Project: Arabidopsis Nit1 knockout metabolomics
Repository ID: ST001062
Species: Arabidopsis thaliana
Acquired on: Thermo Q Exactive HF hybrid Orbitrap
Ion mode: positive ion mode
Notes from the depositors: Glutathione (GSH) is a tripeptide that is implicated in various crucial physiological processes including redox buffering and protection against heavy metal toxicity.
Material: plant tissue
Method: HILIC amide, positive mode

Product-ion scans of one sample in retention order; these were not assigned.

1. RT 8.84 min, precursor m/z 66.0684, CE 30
54.7436 | 10%
55.0546 | 100%
55.6263 | 9%
60.0559 | 22%

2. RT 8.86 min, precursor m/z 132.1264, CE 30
60.0559 | 42%
61.0530 | 11%
61.0592 | 10%
72.0809 | 52%
73.0842 | 100%
98.0795 | 4%
115.1066 | 39%

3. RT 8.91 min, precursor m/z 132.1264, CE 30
60.0559 | 35%
61.0111 | 3%
61.0530 | 9%
61.0593 | 9%
72.0809 | 55%
73.0842 | 100%
98.0795 | 7%
115.1065 | 31%

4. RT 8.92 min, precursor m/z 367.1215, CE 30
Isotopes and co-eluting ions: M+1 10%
367.1211 | 100%

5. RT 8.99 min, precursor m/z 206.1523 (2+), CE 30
51.5359 | 1%
51.5388 | 1%
58.0654 | 1%
60.0810 | 1%
84.0808 | 6%
128.1069 | 1%
143.1543 | 1%
183.1494 | 1%
184.1564 | 3%
206.1521 | 100%
241.1549 | 5%

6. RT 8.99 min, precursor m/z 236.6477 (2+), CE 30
70.0653 | 100%
72.0811 | 2%
82.0201 | 2%
169.1341 | 10%
171.1902 | 2%
175.1193 | 15%
176.3432 | 2%
219.0473 | 4%
219.3962 | 4%
236.6484 | 9%
259.1397 | 4%
276.1676 | 12%
375.2349 | 31%
388.6266 | 3%

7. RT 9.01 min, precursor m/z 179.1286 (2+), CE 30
58.9953 | 8%
60.0812 | 4%
67.0544 | 12%
70.0653 | 6%
76.0217 | 100%
84.0809 | 72%
85.0649 | 14%
86.9901 | 3%
92.0784 | 8%
95.0492 | 3%
116.0166 | 26%
124.0756 | 3%
141.1026 | 2%
142.0866 | 5%
144.0114 | 21%
147.6125 | 31%
148.1145 | 3%
152.0707 | 16%
162.0221 | 36%
169.0972 | 7%
170.1230 | 4%
179.1285 | 45%
183.1492 | 5%
210.1603 | 2%
228.1709 | 44%
229.1546 | 34%
254.1864 | 3%
281.1494 | 4%
340.2232 | 18%

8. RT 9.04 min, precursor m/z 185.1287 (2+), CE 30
58.0654 | 19%
59.0494 | 3%
67.0544 | 15%
84.0809 | 100%
85.0649 | 20%
85.0841 | 3%
95.0491 | 3%
98.0783 | 12%
117.9799 | 3%
128.1071 | 7%
149.0711 | 2%
153.6125 | 45%
154.1144 | 4%
176.1232 | 5%
185.1286 | 91%
195.1497 | 5%
222.1603 | 3%
223.1449 | 4%
240.1709 | 65%
241.1541 | 51%
242.1571 | 3%
266.1863 | 4%
352.2232 | 31%
353.2260 | 3%

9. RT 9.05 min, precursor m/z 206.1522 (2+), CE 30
51.5360 | 1%
51.5388 | 1%
58.0654 | 2%
60.0811 | 1%
84.0809 | 5%
128.1068 | 1%
143.1544 | 1%
183.1491 | 1%
184.1572 | 3%
206.1521 | 100%
241.1549 | 6%

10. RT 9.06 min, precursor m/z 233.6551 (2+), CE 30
58.0654 | 5%
67.0545 | 2%
70.0653 | 100%
76.0217 | 12%
84.0809 | 17%
114.1027 | 10%
116.0707 | 52%
126.0912 | 6%
130.0502 | 7%
131.1295 | 2%
153.6124 | 10%
170.0813 | 3%
170.1178 | 6%
173.1402 | 8%
174.1125 | 8%
176.1230 | 3%
197.1399 | 8%
217.1090 | 6%
225.1422 | 19%
225.6443 | 2%
233.6552 | 93%
240.1711 | 19%
306.2180 | 23%
334.2132 | 7%
351.2388 | 43%
352.2412 | 2%
369.2499 | 31%
370.2504 | 2%

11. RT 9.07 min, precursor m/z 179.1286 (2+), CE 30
59.0493 | 3%
60.0811 | 7%
67.0545 | 18%
70.0652 | 10%
76.0214 | 4%
84.0809 | 100%
85.0649 | 21%
92.0781 | 12%
95.0490 | 4%
124.0757 | 4%
135.5944 | 3%
141.1023 | 2%
142.0867 | 7%
147.6125 | 46%
148.1139 | 3%
152.0707 | 24%
161.1180 | 3%
169.0971 | 10%
170.1231 | 7%
179.1286 | 73%
183.1492 | 6%
210.1609 | 3%
218.4608 | 2%
228.1710 | 65%
229.1546 | 52%
254.1868 | 5%
281.1498 | 5%
340.2233 | 24%
341.2273 | 3%

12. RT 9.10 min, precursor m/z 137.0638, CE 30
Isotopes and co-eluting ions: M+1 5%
75.0301 | 85%
76.0363 | 23%
91.0583 | 100%
119.0530 | 12%
137.0632 | 11%
